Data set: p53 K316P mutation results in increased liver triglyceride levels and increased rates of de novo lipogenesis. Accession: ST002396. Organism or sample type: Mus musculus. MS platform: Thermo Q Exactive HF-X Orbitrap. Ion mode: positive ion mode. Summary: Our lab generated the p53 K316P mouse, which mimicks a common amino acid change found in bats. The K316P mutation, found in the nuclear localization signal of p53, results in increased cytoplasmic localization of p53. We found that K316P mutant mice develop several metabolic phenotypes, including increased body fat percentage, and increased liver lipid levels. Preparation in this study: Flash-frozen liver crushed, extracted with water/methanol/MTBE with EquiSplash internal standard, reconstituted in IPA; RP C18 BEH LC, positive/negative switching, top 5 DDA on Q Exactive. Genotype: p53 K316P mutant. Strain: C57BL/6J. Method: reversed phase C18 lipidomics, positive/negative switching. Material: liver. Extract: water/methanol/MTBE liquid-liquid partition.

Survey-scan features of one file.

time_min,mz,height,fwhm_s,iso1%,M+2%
13.38,240.2322,6.2e6,36,-,-
13.38,543.4406,5.2e6,5,-,-
13.38,1091.7646,4.6e6,182,-,-
13.40,938.8192,2.7e7,8,62,28
13.40,1020.8024,2.5e7,7,80,-
13.40,952.8320,2.3e7,7,60,-
13.40,947.7150,1.2e7,4,-,-
13.40,1437.9808,8.0e6,7,91,58
13.40,833.7035,7.6e6,7,-,-
13.40,1724.4002,7.1e6,8,-,-
13.40,549.4804,6.3e6,7,-,-
13.40,925.8006,4.7e6,15,-,-
13.40,911.7908,4.4e6,15,-,-
13.42,1750.4142,6.3e6,10,121,-
13.42,1775.4184,3.5e6,7,-,-
13.45,859.7156,1.5e7,9,84,-
13.45,936.8034,1.2e7,8,68,-
13.45,1503.0107,9.0e6,19,-,-
13.45,615.4984,7.5e6,10,46,-
13.45,1771.4726,5.8e6,5,135,83
13.45,261.2214,5.1e6,7,-,-
13.45,1520.0445,3.6e6,9,-,-
13.45,523.4511,3.5e6,8,-,-
13.45,335.2581,2.9e6,15,-,-
13.47,1776.4319,7.6e6,8,115,-
13.47,1826.4469,7.0e6,9,93,-
13.47,950.8164,6.7e6,12,57,-
13.47,886.7484,6.0e6,9,-,-
13.47,1801.4357,4.6e6,5,-,-
13.47,1000.8336,3.6e6,12,-,-
13.47,1519.9488,3.0e6,11,-,-
13.49,965.7009,2.6e7,8,72,-
13.49,1014.8495,1.8e7,8,76,-
13.49,1028.8638,1.2e7,8,95,-
13.49,986.8147,6.1e6,11,-,-
13.49,1745.4607,5.0e6,11,87,-
13.49,311.2367,4.6e6,11,-,-
13.49,218.6860,4.2e6,9,-,-
13.49,293.2262,3.1e6,7,-,-
13.49,343.2956,2.8e6,32,-,-
